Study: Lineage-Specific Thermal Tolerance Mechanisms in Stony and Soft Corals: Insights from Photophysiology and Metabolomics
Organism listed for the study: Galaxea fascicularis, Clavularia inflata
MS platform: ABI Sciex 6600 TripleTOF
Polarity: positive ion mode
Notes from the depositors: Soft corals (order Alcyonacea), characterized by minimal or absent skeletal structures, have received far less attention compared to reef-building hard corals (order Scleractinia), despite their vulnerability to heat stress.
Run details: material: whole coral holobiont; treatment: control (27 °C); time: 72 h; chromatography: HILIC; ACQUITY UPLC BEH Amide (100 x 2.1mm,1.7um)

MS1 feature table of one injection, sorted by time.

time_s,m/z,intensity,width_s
206,452.350,1.5e6,3
206,216.124,1.5e6,5
206,382.259,1.4e6,4
207,286.201,4.7e6,3
207,256.166,3.2e6,3
207,415.282,1.5e6,5
207,189.114,1.1e6,60
208,174.113,2.4e6,8
208,286.176,2.0e6,3
208,420.324,1.7e6,3
208,214.109,1.2e6,65
208,451.255,1.2e6,3
209,112.051,1.3e7,4
209,168.066,7.8e6,5
209,168.124,6.0e6,4
209,298.090,5.5e6,5
209,182.045,2.9e6,5
209,140.034,2.6e6,5
209,154.014,1.9e6,5
209,254.100,1.9e6,4
209,339.104,1.1e6,5
210,467.225,3.4e6,3
210,185.045,1.3e6,5
210,222.073,1.2e6,4
210,152.071,2.7e6,4
211,207.105,1.6e6,3
211,216.079,1.2e6,3
211,372.275,1.2e6,5
212,307.224,7.0e6,6
212,482.347,1.3e6,11
213,351.253,6.0e6,3
213,452.808,3.9e6,7
213,294.229,3.3e6,5
213,697.341,2.8e6,3
213,692.386,2.0e6,3
213,349.237,1.9e6,3
213,252.218,1.7e6,3
213,695.325,1.3e6,3
213,84.045,1.2e6,25
213,259.206,1.1e6,3
213,247.092,1.1e6,3
213,220.012,1.1e6,4
214,404.166,3.8e6,9
214,397.220,1.4e6,3
215,116.107,3.0e6,4
215,464.334,1.2e6,4
216,142.098,3.2e6,3
216,471.416,1.9e6,3
216,360.274,1.8e6,3
216,160.108,7.4e6,3
217,180.150,8.0e6,5
217,469.401,1.3e6,3
217,279.229,1.2e6,5
218,457.400,7.4e6,3
218,402.235,1.3e6,5
218,434.276,1.1e6,5
218,160.097,5.7e6,5
218,467.385,2.0e6,3
218,594.364,1.9e6,3
218,697.341,1.1e6,3
219,425.374,8.9e6,3
219,258.145,7.9e6,7
219,198.080,7.4e6,7
219,525.375,4.5e6,3
219,465.367,3.2e6,3
219,199.071,2.5e6,7
219,407.363,1.8e6,3
219,135.015,1.2e6,5
219,241.119,1.1e6,12
220,351.287,7.5e6,3
220,552.366,5.5e6,3
220,453.209,8.6e6,3
220,212.176,6.5e6,11
220,441.369,3.6e6,3
220,176.128,2.7e6,5
220,180.102,1.3e6,4
221,411.358,1.7e6,3
221,183.076,1.1e6,12
222,215.053,5.2e6,4
222,538.351,3.4e6,3
222,258.097,2.1e6,11
222,337.104,1.7e6,4
222,298.090,1.5e6,10
222,218.118,1.4e6,5
222,267.098,1.4e6,13
222,209.084,1.2e6,4
222,182.045,1.1e6,17
222,260.186,5.6e6,3
222,160.037,2.5e6,4
222,196.108,1.6e6,4
223,397.343,6.1e6,3
223,497.344,3.7e6,3
223,94.065,3.5e6,5
223,184.119,1.5e6,3
223,230.186,1.1e6,10
223,96.045,1.1e6,30
224,368.193,3.2e6,3
224,215.139,2.2e6,4
224,242.150,2.2e6,4
224,437.336,2.1e6,3
224,201.160,1.4e6,4
224,291.070,1.4e6,13
224,172.097,1.4e7,4
224,137.046,4.4e6,16
224,455.177,2.0e6,5
224,158.129,1.9e6,10
225,232.142,5.2e6,3
225,190.108,3.2e6,4
225,337.094,3.1e6,5
225,214.119,2.5e6,3
225,171.113,1.5e6,3
225,253.127,1.3e6,3
225,189.123,1.1e6,3
226,383.145,1.5e7,11
226,522.208,3.1e6,28
226,282.191,1.6e6,15
226,371.145,1.5e6,11
226,543.230,1.3e6,21
226,365.134,1.3e6,16
226,247.167,2.1e6,36
226,418.182,1.7e6,15
226,290.123,1.1e6,13
227,397.161,1.2e7,16
227,508.193,4.2e6,23
227,262.092,3.2e6,4
227,423.137,3.0e6,12
227,351.119,2.8e6,20
227,437.153,2.4e6,19
227,272.113,2.2e6,12
227,402.285,2.0e6,3
227,432.198,1.6e6,11
227,312.106,1.1e6,16
228,162.112,6.5e6,4
228,162.058,3.7e6,4
228,152.057,2.6e6,4
228,388.219,2.1e6,4
228,304.132,1.4e7,5
228,182.115,2.0e6,4
228,256.093,1.1e6,4
229,436.327,4.4e6,3
229,204.102,1.3e6,3
230,100.112,6.0e6,6
230,143.129,2.5e6,17
230,252.134,2.4e6,5
230,168.077,1.3e6,3
230,170.140,7.5e6,17
230,140.082,4.4e6,4
230,400.270,1.4e6,3
231,175.109,3.5e6,4
231,158.118,3.5e6,4
231,407.716,1.1e6,3
232,184.064,1.1e7,5
232,252.232,4.8e6,9
232,337.321,4.0e6,9
232,272.080,3.9e6,4
232,212.068,4.8e6,4
232,175.110,4.7e6,3
232,256.103,4.2e6,4
232,343.245,2.1e6,3
232,369.199,1.9e6,3
232,127.063,1.7e6,4
232,297.129,1.6e6,3
232,232.165,1.5e6,4
232,274.113,1.2e6,3
232,555.485,1.1e6,3
233,368.266,1.4e7,5
233,157.108,1.4e7,3
233,154.053,3.8e6,4
233,168.052,1.3e6,13
234,100.112,6.4e6,9
234,128.082,1.6e6,5
234,425.203,1.1e6,16
234,722.460,1.6e6,3
234,227.066,1.5e6,7
235,295.122,2.5e6,3
235,172.097,1.5e6,4
235,259.092,1.4e6,9
236,226.144,5.5e6,9
236,512.335,4.3e6,6
237,98.071,5.7e6,11
237,162.055,2.5e6,10
238,158.118,1.3e7,4
238,444.259,1.1e6,5
239,415.171,1.3e7,9
239,554.235,1.0e7,21
239,429.187,8.2e6,9
239,384.177,8.1e6,20
239,549.220,7.6e6,12
239,400.171,5.7e6,17
239,298.274,4.5e6,3
239,414.187,3.0e6,8
239,398.164,2.7e6,20
239,371.197,2.5e6,3
239,535.204,1.9e6,7
239,321.156,1.9e6,12
239,424.171,1.7e6,6
239,281.172,1.6e6,4
239,254.161,1.3e6,3
239,275.124,1.1e6,5
240,584.196,8.8e6,3
240,387.123,7.9e6,3
240,190.051,7.4e6,4
240,290.171,6.7e6,4
240,206.025,2.9e6,4
240,229.129,1.9e6,5
240,478.245,1.8e6,3
240,384.395,1.4e6,7
240,226.122,1.2e6,3
240,358.048,1.1e6,3
240,256.133,1.1e7,3
240,365.142,9.3e6,3
240,355.153,6.1e6,3
240,433.108,4.8e6,3
240,298.081,3.4e6,4
240,377.136,3.3e6,3
240,321.097,3.3e6,4
240,242.117,2.3e6,3
240,296.048,2.2e6,4
240,630.180,2.2e6,3
240,280.070,2.1e6,4
240,328.212,1.7e6,3
240,337.202,1.5e6,5
241,414.202,1.2e7,3
241,180.063,3.6e6,5
241,374.204,2.5e6,3
241,337.074,1.8e6,5
241,218.127,1.6e6,3
242,144.066,1.5e7,7
242,367.212,1.4e7,5
242,98.975,1.0e7,50
242,351.301,6.0e6,4
242,412.354,5.4e6,5
242,176.092,5.1e6,10
242,150.078,3.0e6,5
242,239.114,2.8e6,3
242,216.134,1.2e6,5
242,114.102,4.5e6,3
242,112.087,3.2e6,3
242,325.187,1.5e6,4
243,303.167,2.0e6,5
243,434.185,1.1e6,19
244,112.087,9.7e6,3
244,70.065,8.4e6,4
244,111.092,5.8e6,4
244,126.103,5.5e6,4
244,144.127,5.5e6,4
244,100.076,4.7e6,8
244,343.245,4.1e6,3
244,313.198,3.8e6,4
244,130.086,2.1e6,5
244,72.081,1.8e6,5
244,192.102,1.6e6,4
244,153.114,1.2e6,4
244,71.069,1.1e6,3
245,380.364,3.9e6,13
245,97.076,3.8e6,39
245,168.125,2.2e6,7
245,324.239,1.6e6,6
245,410.233,1.6e6,15
245,660.252,1.1e6,22
246,98.975,1.1e7,3
246,680.286,6.3e6,19
246,433.182,5.5e6,30
246,790.314,4.5e6,21
246,447.197,4.4e6,30
246,541.223,4.2e6,23
246,804.330,3.5e6,19
246,464.167,2.2e6,19
246,667.273,2.0e6,13
246,114.091,1.9e6,13
246,633.241,1.9e6,21
246,651.251,1.7e6,15
246,315.196,1.6e6,13
246,674.268,1.5e6,18
246,112.076,1.5e6,8
246,525.219,1.4e6,11
246,370.161,1.1e6,30
247,130.098,1.1e6,7
247,112.051,1.8e6,18
247,227.139,1.1e6,17
248,93.037,1.5e7,5
248,181.097,7.3e6,3
248,177.066,3.8e6,17
248,162.055,2.2e6,17
249,104.107,7.2e6,7
249,297.185,3.9e6,14
249,216.098,2.2e6,10
249,214.191,4.1e6,3
249,805.333,1.5e6,11
250,437.324,7.7e6,4
251,98.097,7.0e6,4
251,196.094,3.1e6,4
251,175.110,1.1e6,3
251,176.103,5.3e6,3
251,225.207,2.8e6,15
251,558.229,2.0e6,13
251,572.245,1.3e6,25
253,83.061,6.4e6,25
253,98.071,5.9e6,13
253,215.103,5.5e6,6
253,108.056,3.0e6,46
253,365.126,2.5e6,4
253,281.172,1.7e6,3
253,259.202,1.3e6,3
253,284.011,1.7e6,15
254,176.128,1.8e6,4
255,256.965,2.4e6,18
255,226.144,2.2e6,4
255,240.987,1.6e6,17
255,282.014,1.1e7,17
255,259.129,1.0e7,4
255,234.149,9.5e6,4
255,126.078,5.3e6,14
255,126.022,5.3e6,64
255,266.036,4.4e6,17
255,112.062,3.0e6,17
255,398.977,1.9e6,12
255,382.999,1.4e6,16
255,340.988,1.2e6,14
256,104.107,1.5e7,7
256,98.975,1.3e7,16
256,284.047,6.6e6,22
256,307.063,5.9e6,24
256,118.086,3.9e6,6
256,300.024,3.2e6,19
256,258.998,1.7e6,17
256,156.102,1.3e6,5
256,424.026,1.3e6,15
256,203.103,1.2e6,12
257,85.029,9.2e6,2
257,161.094,1.9e6,3
258,167.085,6.0e6,3
258,173.081,4.5e6,4
258,233.152,1.8e6,4
258,144.102,1.2e6,6
258,164.082,1.1e6,23
258,168.138,1.1e6,5
259,98.097,1.6e7,5
259,114.103,7.7e6,3
259,319.186,7.1e6,3
259,182.079,6.3e6,4
259,98.071,5.5e6,11
259,396.358,5.1e6,5
259,393.297,3.6e6,3
259,161.094,3.5e6,3
259,82.065,2.5e6,5
259,209.140,2.3e6,3
259,198.053,1.7e6,3
259,83.073,1.6e6,3
259,413.251,1.6e6,2
259,227.150,1.6e6,3
259,242.087,1.5e6,4
259,214.144,1.5e6,5
259,173.128,1.4e6,20
259,155.082,1.4e7,4
259,204.079,2.8e6,4
259,73.076,1.7e6,7
259,192.123,1.4e6,26
259,278.106,1.3e6,3
259,252.170,1.1e6,3
260,126.078,4.2e6,5
260,125.071,1.9e6,18
260,398.374,1.2e6,10
261,74.097,8.5e6,4
261,170.129,1.3e6,3
261,168.069,2.7e6,5
261,197.176,1.1e6,3
263,120.081,1.3e6,10
263,240.108,6.3e6,5
263,256.086,5.1e6,4
263,196.073,4.8e6,5
263,337.210,2.8e6,3
263,102.055,2.6e6,5
263,140.107,2.1e6,5
263,281.135,1.9e6,4
263,74.071,1.1e6,5
263,297.112,1.1e6,3
264,159.115,7.3e6,5
264,287.208,5.3e6,3
264,112.112,2.6e6,5
264,216.171,1.5e6,4
264,95.049,1.3e6,3
264,398.097,1.2e6,3
265,206.077,2.6e6,70
265,130.098,1.1e7,3
265,104.107,7.0e6,3
265,112.087,3.5e6,6
265,94.065,2.3e6,7
265,70.065,1.5e6,5
266,251.150,1.1e6,3
267,680.286,5.4e6,5
267,213.146,1.1e6,3
267,162.113,6.5e6,3
267,126.077,4.0e6,5
267,330.130,1.7e6,4
268,220.129,2.0e6,4
268,158.081,1.4e6,4
269,98.975,1.4e7,7
269,104.107,9.2e6,6
269,195.124,2.6e6,3
